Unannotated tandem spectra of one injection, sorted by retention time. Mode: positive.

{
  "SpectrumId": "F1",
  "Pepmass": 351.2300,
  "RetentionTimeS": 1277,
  "data": [[151.1305, 311], [165.1765, 325], [229.1747, 578], [251.2663, 321], [291.2197, 334], [293.2882, 460], [295.2971, 932], [305.3647, 337], [306.2852, 3291], [315.3209, 1205], [333.3021, 9999], [334.3104, 1037]]
}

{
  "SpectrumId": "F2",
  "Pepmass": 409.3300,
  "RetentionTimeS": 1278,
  "data": [[151.0898, 506], [165.0904, 2474], [179.1103, 1391], [233.1696, 465], [237.1919, 893], [251.2153, 3008], [261.2814, 653], [265.2347, 3974], [275.2683, 983], [279.2340, 5200], [289.2999, 932], [293.2371, 5927], [303.2824, 951], [307.2346, 6718], [317.3486, 776], [321.2680, 5981], [335.2810, 3674], [349.3629, 1113], [373.3687, 1531], [390.3612, 915], [391.4021, 9999], [392.3736, 1030]]
}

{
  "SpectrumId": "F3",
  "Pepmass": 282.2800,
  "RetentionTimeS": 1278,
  "data": [[97.0565, 340], [142.1008, 353], [152.1730, 628], [180.1655, 444], [198.2337, 871], [207.2326, 1121], [211.2516, 1135], [212.2003, 830], [221.1897, 543], [222.1927, 1904], [223.2437, 500], [224.1705, 337], [226.2304, 571], [236.3005, 1316], [237.2335, 574], [238.1656, 335], [240.2311, 650], [246.2499, 1049], [247.2362, 3315], [252.2769, 4459], [264.2259, 9999], [265.2336, 8240]]
}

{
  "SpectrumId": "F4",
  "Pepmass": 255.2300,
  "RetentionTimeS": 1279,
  "data": [[143.1468, 313], [157.1112, 442], [171.1910, 637], [185.1878, 571], [195.1055, 876], [199.2092, 716], [213.1868, 376], [219.2622, 1885], [237.2641, 9999], [238.2130, 595]]
}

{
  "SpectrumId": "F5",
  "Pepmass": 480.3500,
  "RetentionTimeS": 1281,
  "data": [[104.1408, 1934], [181.0798, 766], [240.2114, 1484], [339.3786, 3059], [462.4029, 9999], [463.4430, 442]]
}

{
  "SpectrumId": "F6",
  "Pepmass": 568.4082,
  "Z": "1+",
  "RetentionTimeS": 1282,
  "data": [[184.0685, 1612], [509.4327, 834], [510.4645, 9999], [550.4244, 6201], [551.4771, 1461], [560.1722, 1221]]
}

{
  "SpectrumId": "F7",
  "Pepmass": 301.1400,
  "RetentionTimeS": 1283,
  "data": [[201.2419, 458], [203.1952, 566], [213.2055, 406], [217.1824, 1164], [227.1814, 764], [231.2177, 310], [241.1847, 431], [245.1226, 958], [255.3195, 648], [259.2037, 665], [283.2788, 9999], [284.3483, 1886]]
}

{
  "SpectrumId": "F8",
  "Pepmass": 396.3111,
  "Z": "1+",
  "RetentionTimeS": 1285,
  "data": [[132.1663, 576], [155.0788, 1163], [239.2096, 396], [243.1401, 401], [254.2649, 514], [287.3263, 802], [308.3794, 402], [336.3940, 2396], [337.3112, 1366], [338.3422, 414], [340.2415, 391], [341.2004, 483], [350.3477, 1157], [351.4006, 1286], [354.3908, 480], [360.3918, 1045], [361.3770, 1338], [364.2421, 461], [368.4373, 593], [378.3358, 9184], [379.3640, 9999], [394.3727, 435]]
}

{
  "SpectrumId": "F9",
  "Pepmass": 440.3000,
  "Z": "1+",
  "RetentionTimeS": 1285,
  "data": [[266.2841, 7245], [267.2878, 3928], [268.2909, 9999], [284.2948, 2463], [285.2986, 1565], [286.3015, 4658], [364.2628, 304], [365.2644, 471], [366.2672, 1669], [422.2931, 3701], [440.3025, 2854]]
}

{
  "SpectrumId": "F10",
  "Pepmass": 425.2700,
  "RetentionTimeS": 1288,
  "data": [[255.2421, 524], [261.0551, 415], [269.3203, 539], [283.2780, 578], [295.3026, 360], [297.2436, 615], [303.2659, 959], [327.3835, 538], [341.3064, 487], [351.3685, 947], [363.3455, 457], [365.4174, 3200], [367.4247, 2206], [369.3038, 1259], [379.3643, 1475], [380.4178, 606], [381.3878, 377], [389.4695, 1376], [390.4416, 364], [406.3904, 821], [407.4246, 9999], [408.4321, 1449]]
}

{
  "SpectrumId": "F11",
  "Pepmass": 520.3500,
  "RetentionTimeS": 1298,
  "data": [[104.1071, 4687], [184.0733, 9999], [461.2502, 367], [502.3288, 1024]]
}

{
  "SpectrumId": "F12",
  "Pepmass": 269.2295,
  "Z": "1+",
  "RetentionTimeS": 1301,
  "data": [[111.1183, 528], [135.1031, 608], [137.0667, 590], [151.1810, 456], [153.1499, 513], [157.1615, 723], [163.2032, 723], [171.1135, 1333], [177.1688, 582], [185.2368, 1273], [187.2349, 431], [199.1729, 1433], [201.2377, 804], [209.2288, 590], [213.1534, 1165], [219.2656, 518], [223.2258, 504], [227.1769, 691], [233.2236, 4589], [237.2314, 2624], [251.2423, 9999], [252.2197, 560]]
}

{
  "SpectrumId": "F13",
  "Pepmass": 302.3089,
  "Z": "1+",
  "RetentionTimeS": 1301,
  "data": [[95.0856, 454], [109.1012, 423], [135.0804, 433], [149.0597, 2071], [173.0960, 539], [177.0913, 437], [187.1114, 591], [191.1061, 304], [201.1273, 3100], [205.1219, 341], [215.1426, 317], [219.1379, 337], [233.1539, 351], [255.2871, 716], [267.2877, 998], [285.2223, 813], [285.2982, 9999], [302.3048, 329]]
}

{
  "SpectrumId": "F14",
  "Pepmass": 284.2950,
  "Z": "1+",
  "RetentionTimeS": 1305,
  "data": [[95.0852, 483], [123.1327, 467], [124.0743, 542], [138.1821, 332], [156.0825, 337], [170.2029, 538], [178.2169, 350], [184.1703, 586], [210.2334, 670], [223.1660, 565], [224.2011, 694], [225.2336, 628], [237.2607, 368], [239.1826, 1970], [248.2907, 2123], [254.3175, 2771], [256.2600, 1529], [266.2683, 9999], [267.2444, 7782]]
}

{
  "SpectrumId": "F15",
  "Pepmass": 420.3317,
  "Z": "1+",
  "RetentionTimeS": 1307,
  "data": [[171.1618, 3410], [403.3305, 9999]]
}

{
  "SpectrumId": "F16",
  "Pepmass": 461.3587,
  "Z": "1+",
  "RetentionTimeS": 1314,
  "data": [[145.9975, 399], [176.9911, 363], [290.2840, 401], [401.2435, 967], [418.2418, 644], [419.2510, 9999], [461.3614, 1188]]
}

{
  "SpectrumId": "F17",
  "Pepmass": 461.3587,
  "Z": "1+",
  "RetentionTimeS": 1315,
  "data": [[295.3201, 366], [343.1753, 454], [377.3744, 398], [399.3707, 778], [401.2935, 7436], [402.3942, 759], [403.4668, 350], [404.3840, 530], [406.3911, 427], [416.1341, 438], [417.3278, 2707], [418.3649, 1820], [419.3185, 9999], [420.2717, 396], [426.4192, 397], [427.4831, 1058], [430.3797, 544], [443.4709, 742], [444.4213, 7392], [445.2831, 4160]]
}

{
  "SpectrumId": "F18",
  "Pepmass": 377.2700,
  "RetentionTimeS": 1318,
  "data": [[133.1025, 1678], [150.8658, 586], [177.0720, 1799], [195.1385, 9999], [247.0725, 491], [251.2354, 401], [263.3055, 350], [271.2727, 1954], [279.2108, 391], [293.2798, 405], [315.3839, 677], [317.2390, 2221], [318.1903, 486], [319.3768, 736], [321.3372, 398], [331.3458, 404], [333.3788, 594], [341.4081, 853], [345.3726, 657], [359.3613, 6686], [360.3574, 319]]
}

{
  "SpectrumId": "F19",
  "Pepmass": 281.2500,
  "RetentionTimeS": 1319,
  "data": [[95.0632, 489], [109.0886, 414], [123.0855, 905], [137.1816, 823], [141.0877, 388], [151.1155, 1030], [155.1658, 417], [165.1252, 871], [169.1045, 992], [179.1461, 813], [183.1583, 827], [193.1557, 433], [197.1653, 1235], [205.1037, 662], [206.1026, 928], [207.1338, 3012], [211.1671, 752], [225.1989, 437], [235.2271, 3715], [245.2487, 1531], [263.2485, 9999], [264.2714, 973]]
}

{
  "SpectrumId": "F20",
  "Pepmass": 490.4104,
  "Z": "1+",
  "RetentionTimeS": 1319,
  "data": [[120.9662, 386], [187.1439, 411], [327.2895, 937], [429.2375, 1284], [447.2483, 9999]]
}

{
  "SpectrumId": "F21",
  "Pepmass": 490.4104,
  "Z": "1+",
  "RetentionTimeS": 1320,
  "data": [[187.1790, 825], [188.1195, 510], [429.3134, 9999], [430.3151, 754], [431.4194, 303], [447.3238, 8095], [448.3474, 446], [455.3782, 729], [472.3754, 3320], [473.3703, 1440]]
}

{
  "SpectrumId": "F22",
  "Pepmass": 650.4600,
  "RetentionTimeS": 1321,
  "data": [[184.0699, 7026], [307.3093, 3029], [530.4998, 887], [632.5563, 1107], [633.5701, 9999]]
}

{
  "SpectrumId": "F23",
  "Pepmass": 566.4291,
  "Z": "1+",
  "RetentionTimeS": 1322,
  "data": [[97.1013, 313], [99.0439, 366], [104.1071, 5190], [109.1020, 302], [127.0393, 455], [146.9817, 2112], [184.0732, 9999], [185.0759, 351], [201.0756, 1349], [202.0785, 699], [203.0797, 666], [294.3153, 481], [340.0046, 521], [361.2763, 457], [366.2690, 423], [383.2560, 540], [392.2918, 954], [425.3265, 834], [507.2471, 8485], [548.4802, 1240]]
}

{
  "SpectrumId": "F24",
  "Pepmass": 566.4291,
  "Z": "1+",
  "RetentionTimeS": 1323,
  "data": [[184.0760, 2519], [340.2201, 889], [364.3729, 2108], [365.3397, 1880], [366.4146, 2237], [392.4222, 1940], [425.4208, 4494], [482.4245, 840], [496.4792, 839], [503.4871, 1131], [506.4368, 1236], [507.3766, 8876], [508.5318, 6035], [521.5502, 1305], [522.6658, 668], [530.5300, 1152], [531.3723, 1219], [534.5823, 778], [535.5811, 772], [548.4880, 9999], [549.5256, 3911], [555.2354, 811]]
}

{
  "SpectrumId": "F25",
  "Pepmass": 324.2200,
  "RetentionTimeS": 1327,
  "data": [[97.0815, 857], [139.1646, 376], [152.1587, 353], [156.1834, 706], [165.2019, 389], [184.1639, 935], [240.3003, 2218], [264.2745, 2298], [268.3230, 1981], [278.2829, 865], [279.2660, 9999], [283.2871, 402], [287.3381, 521], [288.3377, 1082], [306.3802, 8876], [307.3183, 3025]]
}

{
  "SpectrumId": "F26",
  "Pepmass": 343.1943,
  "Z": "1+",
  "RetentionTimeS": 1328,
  "data": [[119.0296, 360], [187.1963, 440], [189.1849, 722], [201.0930, 1260], [203.1260, 523], [217.0893, 4161], [231.1505, 1076], [240.2692, 1813], [241.2518, 346], [243.1873, 382], [255.2036, 591], [259.1396, 902], [269.2695, 640], [282.3376, 343], [283.3344, 680], [285.3110, 641], [287.2243, 1491], [297.2811, 420], [301.3773, 344], [325.2913, 9999], [326.2687, 1111]]
}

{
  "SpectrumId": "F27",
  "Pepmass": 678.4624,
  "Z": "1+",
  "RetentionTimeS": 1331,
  "data": [[184.0747, 1689], [493.5523, 933], [524.6090, 315], [620.5286, 9999], [634.5029, 1351], [660.6152, 2456], [661.6041, 6069], [670.0473, 478]]
}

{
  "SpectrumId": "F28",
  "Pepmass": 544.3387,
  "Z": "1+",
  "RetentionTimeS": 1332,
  "data": [[184.0984, 2573], [278.1443, 511], [394.4316, 307], [485.4087, 9999], [501.4518, 344], [526.4924, 9120], [527.4935, 2138]]
}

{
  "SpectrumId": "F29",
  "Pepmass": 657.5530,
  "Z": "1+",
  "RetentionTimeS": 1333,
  "data": [[348.3217, 715], [460.4951, 9999], [486.5143, 812], [518.5354, 1905], [541.6538, 349], [544.6847, 468], [545.5493, 5229], [581.6118, 1662], [583.6213, 421], [597.6744, 2337], [599.6123, 752], [639.4880, 691], [640.5341, 644], [648.6168, 379]]
}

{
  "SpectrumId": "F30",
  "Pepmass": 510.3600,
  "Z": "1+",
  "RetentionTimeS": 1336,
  "data": [[184.0241, 2123], [492.4039, 9999], [493.4591, 696], [510.3569, 1076]]
}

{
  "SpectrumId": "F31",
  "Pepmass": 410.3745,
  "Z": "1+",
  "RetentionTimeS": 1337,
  "data": [[123.1348, 334], [336.3445, 324], [349.8449, 422], [352.4354, 2754], [364.4506, 944], [365.3054, 694], [366.2951, 589], [375.3798, 476], [391.4238, 1189], [392.4292, 9999], [393.3902, 3552]]
}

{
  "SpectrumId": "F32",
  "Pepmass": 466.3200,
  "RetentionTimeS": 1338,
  "data": [[292.2998, 5390], [293.3030, 3296], [294.3066, 9262], [310.3103, 2785], [311.3137, 1651], [312.3165, 6606], [391.2816, 467], [392.2831, 1494], [448.3087, 7436], [466.3195, 9999]]
}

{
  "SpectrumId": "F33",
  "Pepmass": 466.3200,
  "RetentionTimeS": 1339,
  "data": [[446.4974, 511], [447.4764, 5825], [448.4253, 9999]]
}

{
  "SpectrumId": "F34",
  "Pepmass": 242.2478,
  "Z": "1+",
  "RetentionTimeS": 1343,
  "data": [[128.1527, 454], [130.1168, 323], [132.1709, 433], [140.1720, 442], [157.9718, 579], [159.0877, 345], [160.0560, 315], [168.2085, 839], [173.1543, 400], [182.2044, 2705], [184.1992, 944], [206.2388, 1788], [224.2349, 9999], [225.2525, 5712]]
}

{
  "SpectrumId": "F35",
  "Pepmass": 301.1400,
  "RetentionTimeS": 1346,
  "data": [[137.0755, 2847], [140.1502, 6374], [141.1598, 2674], [149.1943, 2680], [151.0880, 2792], [175.2067, 7572], [179.2116, 3008], [185.1501, 2226], [189.1572, 4397], [201.1649, 2257], [213.2292, 3317], [217.1873, 8566], [231.2524, 3208], [240.2503, 6043], [241.2899, 7986], [243.2923, 2016], [255.3048, 9999], [258.3235, 2007], [259.2506, 4166], [264.3094, 4595], [284.1944, 9616], [285.0941, 3554]]
}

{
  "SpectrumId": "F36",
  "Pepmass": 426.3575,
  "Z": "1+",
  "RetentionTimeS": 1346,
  "data": [[241.2466, 502], [247.3118, 594], [255.2911, 395], [265.2910, 1757], [269.2392, 574], [273.9276, 502], [283.2750, 1048], [297.3417, 706], [311.3639, 948], [363.4349, 338], [366.2793, 756], [367.3481, 9999], [368.2890, 1786], [381.3787, 1173], [391.4810, 666], [408.3762, 3649], [409.3594, 2890]]
}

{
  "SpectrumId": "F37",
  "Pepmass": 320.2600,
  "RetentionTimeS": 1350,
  "data": [[91.0542, 98], [93.0702, 104], [95.0856, 195], [99.0174, 74], [100.1125, 136], [100.8985, 71], [109.1012, 135], [119.0855, 102], [123.1171, 104], [156.1032, 151], [161.1305, 94], [168.1298, 95], [177.1637, 104], [184.0706, 123], [187.8398, 86], [225.9064, 83], [266.2111, 100], [302.2106, 102], [302.2468, 155], [302.2794, 126], [304.1223, 78], [320.2579, 9999]]
}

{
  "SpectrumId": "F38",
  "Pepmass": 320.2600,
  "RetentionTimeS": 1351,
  "data": [[91.1202, 1088], [123.1182, 677], [133.1554, 988], [135.1182, 1101], [140.1644, 1167], [149.1698, 1702], [151.1659, 1185], [156.1012, 1131], [163.1871, 1161], [190.1407, 667], [201.2213, 1025], [209.1130, 862], [211.1859, 664], [236.2936, 663], [250.0530, 1181], [257.2227, 1828], [260.1794, 706], [261.3007, 745], [266.3085, 796], [285.2518, 2636], [302.2686, 9999], [303.2188, 8398]]
}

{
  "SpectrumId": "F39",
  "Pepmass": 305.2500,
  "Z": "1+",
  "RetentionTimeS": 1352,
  "data": [[121.1512, 638], [123.1542, 799], [135.1731, 441], [137.1265, 1095], [147.1005, 416], [149.1904, 755], [151.0341, 1756], [153.1970, 344], [163.1794, 515], [167.0682, 530], [177.2163, 1023], [193.2168, 792], [203.1059, 2063], [209.1946, 505], [221.2137, 2778], [235.2504, 1579], [245.2687, 1006], [247.2573, 475], [249.3137, 1116], [269.3346, 2602], [287.3325, 9999], [288.2150, 941]]
}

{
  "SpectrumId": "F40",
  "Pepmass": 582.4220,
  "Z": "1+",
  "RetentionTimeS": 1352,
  "data": [[104.1071, 2602], [147.1166, 444], [184.0732, 1633], [239.0467, 534], [337.0237, 2086], [338.0273, 1262], [393.0868, 2536], [394.0901, 2621], [469.1175, 680], [470.1206, 1532], [525.1799, 1760], [526.1829, 9999], [582.4167, 989]]
}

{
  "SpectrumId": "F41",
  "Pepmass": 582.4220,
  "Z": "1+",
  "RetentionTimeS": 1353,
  "data": [[524.5021, 9999], [525.3124, 2888], [526.2707, 9740], [527.2938, 740], [564.5810, 870], [565.5213, 349]]
}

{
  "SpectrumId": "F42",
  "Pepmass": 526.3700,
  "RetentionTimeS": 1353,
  "data": [[104.1071, 1003], [125.0000, 308], [184.0733, 9999], [185.0769, 3791], [186.0776, 2539], [239.0467, 1273], [240.0500, 984], [414.0582, 542], [469.1174, 1008], [470.1205, 5146]]
}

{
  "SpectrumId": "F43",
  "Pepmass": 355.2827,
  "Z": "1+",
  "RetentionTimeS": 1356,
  "data": [[211.2240, 347], [225.2510, 389], [255.2280, 599], [263.2434, 5248], [267.0374, 857], [268.1066, 350], [281.2508, 1998], [295.2122, 718], [299.2676, 1841], [309.3518, 442], [311.3233, 302], [319.3774, 705], [337.3039, 9999], [338.3361, 6367]]
}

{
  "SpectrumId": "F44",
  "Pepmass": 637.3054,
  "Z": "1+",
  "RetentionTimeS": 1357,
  "data": [[337.0238, 669], [393.0871, 1544], [469.1176, 429], [525.1798, 3986], [581.2430, 9999], [637.3056, 1323]]
}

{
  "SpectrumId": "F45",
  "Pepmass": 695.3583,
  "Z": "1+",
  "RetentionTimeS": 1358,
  "data": [[184.1736, 2811], [327.3373, 1000], [390.2241, 799], [391.2886, 2193], [441.2772, 697], [457.3030, 616], [507.4805, 745], [510.6065, 1901], [571.5225, 1103], [597.6506, 1796], [611.6883, 605], [632.7394, 641], [635.4379, 1454], [636.5360, 1550], [638.6273, 585], [641.2551, 699], [651.5798, 802], [662.5771, 1308], [676.7306, 2105], [677.6511, 9999], [678.6548, 1898], [686.8812, 1295]]
}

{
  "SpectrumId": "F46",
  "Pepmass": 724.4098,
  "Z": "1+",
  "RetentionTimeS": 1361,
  "data": [[184.1949, 720], [233.1838, 895], [270.7341, 804], [291.3422, 761], [299.8949, 1413], [364.3538, 1363], [416.3766, 853], [532.1780, 713], [625.7677, 1427], [626.6857, 763], [638.4675, 807], [648.5183, 732], [664.6354, 763], [665.5481, 3642], [666.6324, 1031], [691.5720, 718], [692.6187, 883], [705.7135, 1645], [706.6377, 6464], [707.7069, 2059], [715.4138, 9999], [716.1162, 1882]]
}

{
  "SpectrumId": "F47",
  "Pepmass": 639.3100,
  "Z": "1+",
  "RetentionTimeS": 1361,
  "data": [[393.0861, 413], [394.0898, 852], [395.0916, 712], [526.1831, 1440], [527.1857, 3156], [582.2455, 2181], [583.2483, 9999], [639.3109, 1573]]
}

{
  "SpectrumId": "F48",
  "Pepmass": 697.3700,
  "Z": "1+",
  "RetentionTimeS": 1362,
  "data": [[184.1303, 650], [323.3513, 516], [393.2500, 718], [441.3805, 396], [546.6025, 576], [573.5703, 1297], [577.5787, 464], [599.5932, 2189], [610.4708, 2181], [621.6619, 440], [625.9886, 693], [637.3954, 9999], [638.4730, 2059], [639.5433, 1433], [652.5515, 1025], [653.5184, 834], [661.6402, 546], [665.6315, 414], [678.6080, 1922], [679.5690, 3735], [680.5402, 1701], [689.1179, 400]]
}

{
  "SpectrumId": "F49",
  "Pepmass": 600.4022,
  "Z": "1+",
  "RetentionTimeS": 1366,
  "data": [[184.0795, 8373], [319.2186, 995], [320.2125, 998], [460.4749, 4336], [488.4294, 510], [582.4925, 9999]]
}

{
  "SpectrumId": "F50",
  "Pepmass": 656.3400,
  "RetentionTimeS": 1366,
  "data": [[515.5296, 506], [525.5179, 596], [580.6910, 323], [597.4979, 858], [611.5898, 1306], [638.5844, 1745], [639.4695, 9999], [640.1896, 572], [648.0999, 446]]
}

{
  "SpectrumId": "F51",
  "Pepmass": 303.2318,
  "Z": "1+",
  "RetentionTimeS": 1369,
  "data": [[173.1552, 301], [201.1353, 9999], [219.1853, 1438], [285.3134, 4699]]
}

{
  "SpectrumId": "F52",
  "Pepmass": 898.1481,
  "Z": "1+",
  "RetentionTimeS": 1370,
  "data": [[93.0698, 323], [121.1012, 1616], [139.1117, 1730], [184.0732, 2124], [340.0048, 9999], [542.1243, 537], [715.4384, 372]]
}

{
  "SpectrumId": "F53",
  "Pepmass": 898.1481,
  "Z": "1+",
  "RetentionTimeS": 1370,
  "data": [[340.0146, 1164], [524.1984, 9999], [542.1848, 654], [839.5980, 628], [879.7015, 476], [881.0220, 1631]]
}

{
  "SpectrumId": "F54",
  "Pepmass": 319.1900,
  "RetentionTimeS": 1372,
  "data": [[95.0857, 93], [109.1013, 118], [121.1012, 71], [123.1169, 90], [149.0599, 74], [191.1071, 65], [192.1106, 71], [301.2153, 61], [301.2900, 89], [319.1944, 9999]]
}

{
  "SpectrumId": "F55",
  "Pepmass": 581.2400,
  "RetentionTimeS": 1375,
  "data": [[239.0474, 215], [337.0246, 835], [393.0877, 1966], [469.1187, 828], [525.1805, 5961], [526.1844, 897], [581.2438, 9999]]
}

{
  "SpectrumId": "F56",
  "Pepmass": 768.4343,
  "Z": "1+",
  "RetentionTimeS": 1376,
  "data": [[184.0606, 1743], [487.5203, 605], [488.3816, 878], [546.4264, 773], [585.5063, 770], [627.6146, 5966], [628.4932, 607], [637.5682, 565], [670.6162, 623], [707.7466, 776], [708.7201, 1433], [709.5374, 8515], [710.5955, 2414], [718.7350, 582], [724.6215, 1352], [725.5938, 797], [732.5870, 1299], [736.5087, 3049], [750.5537, 9999], [751.7018, 2793], [759.4888, 893], [760.2963, 548]]
}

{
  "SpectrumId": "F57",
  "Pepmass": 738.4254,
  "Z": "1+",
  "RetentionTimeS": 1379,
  "data": [[102.1279, 547], [104.1070, 434], [130.0860, 654], [146.9813, 401], [184.0732, 9999], [185.0768, 545], [307.2640, 821], [511.3648, 443], [553.3884, 579], [555.3634, 1734], [679.3553, 889]]
}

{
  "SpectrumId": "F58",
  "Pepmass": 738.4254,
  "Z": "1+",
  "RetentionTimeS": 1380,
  "data": [[184.0474, 1697], [307.3313, 722], [439.3727, 1011], [511.5216, 2443], [553.6309, 1062], [555.6413, 735], [597.6525, 1414], [600.1361, 957], [637.3181, 644], [640.6434, 969], [651.5850, 1198], [678.7784, 1176], [679.5519, 7265], [680.5791, 914], [688.8221, 674], [694.7914, 743], [695.6665, 1181], [702.4175, 838], [706.6110, 1657], [720.5093, 9999], [721.6324, 4610], [730.1741, 748]]
}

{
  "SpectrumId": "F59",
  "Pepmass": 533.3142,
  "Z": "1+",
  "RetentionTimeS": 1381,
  "data": [[240.1416, 430], [255.2050, 433], [392.3912, 9999], [459.2236, 410], [473.3747, 2979], [474.5369, 2093], [475.4178, 637], [477.3771, 306], [487.4723, 307], [489.5896, 488], [501.5706, 422], [502.8736, 956], [514.4774, 1098], [515.4640, 8851], [516.4609, 688], [524.5952, 490]]
}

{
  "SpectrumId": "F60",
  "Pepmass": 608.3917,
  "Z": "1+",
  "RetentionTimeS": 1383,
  "data": [[184.0476, 9999], [467.4138, 615], [590.4877, 1570], [591.4985, 507]]
}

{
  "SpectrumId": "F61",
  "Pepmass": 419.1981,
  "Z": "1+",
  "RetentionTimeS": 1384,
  "data": [[297.1700, 344], [307.1113, 345], [345.1914, 2499], [359.3035, 413], [363.1657, 9999], [401.2671, 9169], [402.0582, 399]]
}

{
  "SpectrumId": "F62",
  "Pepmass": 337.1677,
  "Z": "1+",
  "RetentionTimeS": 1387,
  "data": [[171.0293, 2756], [185.0796, 3562], [199.1189, 2575], [209.2259, 1025], [211.1090, 3239], [213.2132, 1428], [225.1533, 7421], [227.1517, 1691], [235.2070, 1603], [239.1401, 9999], [241.1475, 1197], [249.2158, 1283], [253.1938, 3562], [255.0792, 1162], [267.2636, 1787], [277.2739, 1418], [281.1996, 2108], [295.1703, 1672], [301.3421, 1479], [309.3050, 935], [333.2830, 1947], [335.2902, 4699]]
}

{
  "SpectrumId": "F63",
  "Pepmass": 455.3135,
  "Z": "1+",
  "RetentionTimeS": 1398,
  "data": [[341.3896, 472], [381.3839, 409], [395.3115, 774], [396.3079, 338], [397.3515, 2174], [409.3302, 499], [410.3813, 566], [419.3803, 844], [423.3856, 342], [436.4226, 929], [437.4378, 9999], [438.4219, 1293]]
}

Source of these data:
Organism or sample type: Mus musculus; MERS coronavirus
Mass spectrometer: LTQ Orbitrap Velos
Study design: Lipidomics of lungs from hDPP4 transgenic mice infected with mouse-adapted icMERS-CoV at two doses, compared with mock-infected controls, sampled on days 2, 4 and 7. The study is part of a multi-omics compendium of host responses to viral infection.
Material: lung
Strain: C57BL/6J-hDPP4
Time: day 7
Treatment: icMERS-CoV MA1 infection, 5x10^6 pfu
Dose: 5x10^6 pfu
Method: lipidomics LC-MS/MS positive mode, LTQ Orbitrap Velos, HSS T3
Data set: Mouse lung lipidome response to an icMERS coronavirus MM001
